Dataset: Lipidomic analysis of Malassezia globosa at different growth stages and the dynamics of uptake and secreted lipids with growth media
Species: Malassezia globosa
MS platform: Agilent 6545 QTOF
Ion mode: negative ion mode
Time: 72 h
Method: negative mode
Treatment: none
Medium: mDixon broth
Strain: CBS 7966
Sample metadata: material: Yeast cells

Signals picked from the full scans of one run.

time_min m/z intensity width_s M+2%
19.69 1306.301 9.6e2 7 -
19.70 116.920 8.8e2 5 -
19.70 128.002 1.5e3 2 -
19.71 297.048 1.2e3 6 -
19.71 291.051 1.1e3 7 -
19.71 1305.300 9.5e2 7 -
19.71 544.316 8.9e2 5 -
19.72 204.997 1.7e3 7 -
19.72 1422.290 1.7e3 5 -
19.72 204.000 1.3e3 3 -
19.72 447.315 1.1e3 7 -
19.72 218.052 1.0e3 9 -
19.72 290.055 8.7e2 7 -
19.73 543.318 1.2e3 9 -
19.73 1308.294 9.2e2 5 -
19.73 452.296 1.2e3 9 -
19.74 134.895 1.3e3 9 -
19.75 247.024 9.4e2 3 -
19.77 186.007 1.4e3 7 -
19.77 429.268 8.3e2 9 -
19.78 415.323 1.0e3 2 -
19.78 709.647 9.2e2 4 -
19.78 255.233 1.3e3 4 -
19.79 142.925 1.0e3 6 -
19.80 157.010 1.5e3 3 -
19.81 713.622 9.3e2 18 -
19.83 593.132 8.7e2 5 -
19.84 763.684 1.3e3 4 -
19.84 559.313 1.0e3 9 -
19.84 503.319 8.5e2 3 -
19.84 461.331 8.3e2 7 -
19.84 457.300 1.2e3 13 -
19.84 443.320 9.7e2 10 -
19.84 339.329 8.3e2 12 -
19.85 216.016 8.3e2 7 -
19.87 558.327 1.0e3 3 -
19.88 206.015 1.1e3 3 -
19.89 161.011 8.5e2 4 -
19.90 726.644 9.4e2 3 -
19.90 1028.871 9.4e2 36 -
19.90 769.619 8.9e2 3 -
19.91 452.297 1.4e3 3 -
19.91 146.012 1.1e3 3 -
19.91 104.001 9.6e2 8 -
19.91 235.025 8.6e2 2 -
19.92 149.008 1.0e3 5 -
19.93 314.079 1.0e3 5 -
19.93 415.319 1.6e3 19 -
19.93 162.007 1.1e3 2 -
19.94 1614.372 1.1e3 4 50
19.94 1611.375 9.3e2 5 -
19.94 1613.376 1.2e3 7 -
19.95 474.317 8.9e2 4 -
19.95 399.312 8.3e2 22 -
19.95 461.328 1.2e3 3 -
19.96 161.005 8.5e2 3 -
19.96 428.306 8.4e2 6 -
19.97 429.304 1.1e3 16 -
19.97 501.306 1.0e3 7 -
19.97 557.368 9.6e2 13 -
19.98 129.020 1.4e3 2 -
19.99 118.996 1.2e3 7 -
20.00 462.312 9.3e2 7 -
20.00 248.025 8.9e2 6 -
20.01 149.005 8.7e2 5 -
20.01 206.014 8.4e2 2 -
20.01 235.024 8.9e2 3 -
20.02 321.212 9.1e2 4 -
20.03 335.013 1.2e3 7 -
20.03 155.018 8.5e2 4 -
20.04 490.318 9.4e2 14 -
20.04 457.300 9.0e2 13 -
20.06 453.291 1.2e3 2 -
20.07 218.031 1.3e3 6 -
20.07 235.023 9.4e2 20 -
20.09 145.049 1.4e3 4 -
20.09 444.354 8.4e2 8 -
20.10 234.026 1.2e3 14 -
20.11 414.328 8.9e2 3 -
20.11 216.016 8.4e2 3 -
20.12 490.316 1.1e3 5 -
20.13 321.212 1.1e3 4 -
20.14 173.007 8.8e2 4 -
20.15 462.314 1.1e3 12 -
20.15 558.332 9.0e2 6 -
20.15 248.959 8.3e2 3 -
20.18 207.011 1.1e3 10 -
20.18 458.315 8.7e2 2 -
20.19 326.189 1.3e3 5 -
20.19 174.024 8.4e2 3 -
20.20 461.330 1.3e3 20 -
20.20 204.017 1.6e3 3 -
20.20 201.021 1.0e3 4 -
20.21 218.054 8.7e2 2 -
20.21 458.318 8.6e2 21 -
20.22 163.003 1.8e3 3 -
20.22 429.303 1.3e3 31 -
20.23 501.307 1.0e3 8 -
20.23 474.316 8.4e2 3 -
20.24 102.005 1.2e3 4 -
20.24 203.016 1.8e3 28 -
20.24 139.007 1.6e3 3 -
20.25 154.984 9.2e2 6 -
20.26 161.003 1.1e3 2 -
20.26 413.309 9.6e2 8 -
20.30 460.334 8.8e2 2 -
20.30 162.007 8.3e2 4 -
20.31 557.370 9.3e2 6 -
20.31 284.269 8.8e2 14 -
20.32 118.000 1.1e3 9 -
20.33 175.874 1.1e3 5 -
20.33 247.061 8.8e2 5 -
20.33 756.627 9.2e2 15 -
20.34 207.010 9.7e2 7 -
20.34 246.064 8.3e2 6 -
20.34 174.007 1.7e3 4 -
20.34 206.014 1.0e3 7 -
20.34 154.984 8.5e2 4 -
20.35 418.326 1.3e3 24 -
20.35 462.313 1.4e3 7 -
20.35 248.972 1.2e3 5 -
20.36 415.321 1.5e3 26 -
20.37 532.319 1.1e3 13 -
20.37 257.937 1.0e3 5 -
20.38 128.001 1.2e3 9 -
20.38 503.322 8.8e2 21 -
20.38 1523.363 8.6e2 5 -
20.38 129.001 8.4e2 2 -
20.38 132.013 1.4e3 7 -
20.38 340.204 1.1e3 4 -
20.39 309.175 1.1e3 6 -
20.39 312.173 1.3e3 4 -
20.40 558.313 8.2e2 3 -
20.40 186.955 1.0e3 3 -
20.41 104.997 1.7e3 6 -
20.41 248.973 8.7e2 3 -
20.42 443.319 1.2e3 7 -
20.44 218.032 1.1e3 14 -
20.45 1379.317 1.8e3 5 -
20.46 1493.313 1.3e3 6 -
20.46 234.026 1.2e3 13 -
20.46 142.925 1.2e3 7 -
20.46 202.019 1.6e3 16 -
20.46 472.315 1.4e3 11 -
20.46 297.048 1.4e3 7 -
20.47 371.067 1.5e3 4 -
20.47 118.996 1.3e3 7 -
20.47 490.319 9.5e2 9 -
20.48 1380.319 1.9e3 6 -
20.48 513.329 1.2e3 12 -
20.48 189.022 1.1e3 7 -
20.49 219.028 1.1e3 27 -
20.49 501.321 8.9e2 2 -
20.49 461.331 1.1e3 6 -
20.49 235.023 9.1e2 7 -
20.49 491.321 9.0e2 5 -
20.49 144.052 8.3e2 15 -
20.50 248.970 9.9e2 6 -
20.50 175.021 8.3e2 4 -
20.51 218.928 1.3e3 4 -
20.51 825.630 1.1e3 45 -
20.51 128.999 1.4e3 8 -
20.51 247.061 8.5e2 5 -
20.52 560.329 9.3e2 9 -
20.54 813.601 8.8e2 11 -
20.55 461.327 9.4e2 3 -
20.56 1686.397 1.5e3 5 88
20.56 945.198 1.1e3 7 -
20.56 185.010 9.5e2 3 -
20.57 946.198 1.4e3 4 -
20.57 157.013 1.4e3 4 -
20.57 290.055 1.1e3 7 -
20.57 261.004 1.1e3 5 -
20.57 205.052 1.0e3 3 -
20.57 202.999 9.7e2 7 -
20.57 457.300 1.6e3 7 -
20.57 145.049 1.4e3 6 -
20.57 1685.394 1.0e3 5 -
20.57 240.059 1.0e3 4 -
20.58 291.051 1.4e3 7 -
20.58 191.000 1.3e3 4 -
20.58 115.002 1.3e3 4 -
20.58 275.055 1.1e3 4 -
20.58 458.318 9.2e2 4 -
20.59 105.017 1.3e3 10 -
20.59 260.008 1.1e3 4 -
20.59 309.173 1.0e3 4 -
20.59 232.013 1.7e3 11 -
20.59 204.000 1.6e3 6 -
20.59 142.925 9.6e2 3 -
20.60 783.565 1.4e3 13 -
20.61 218.053 1.4e3 8 -
20.61 284.269 1.1e3 3 -
20.61 474.316 1.2e3 5 -
20.61 129.000 9.6e2 3 -
20.62 489.328 1.1e3 3 -
20.62 312.173 9.1e2 8 -
20.64 447.314 1.3e3 12 -
20.64 429.269 1.1e3 12 -
20.64 160.009 8.9e2 5 -
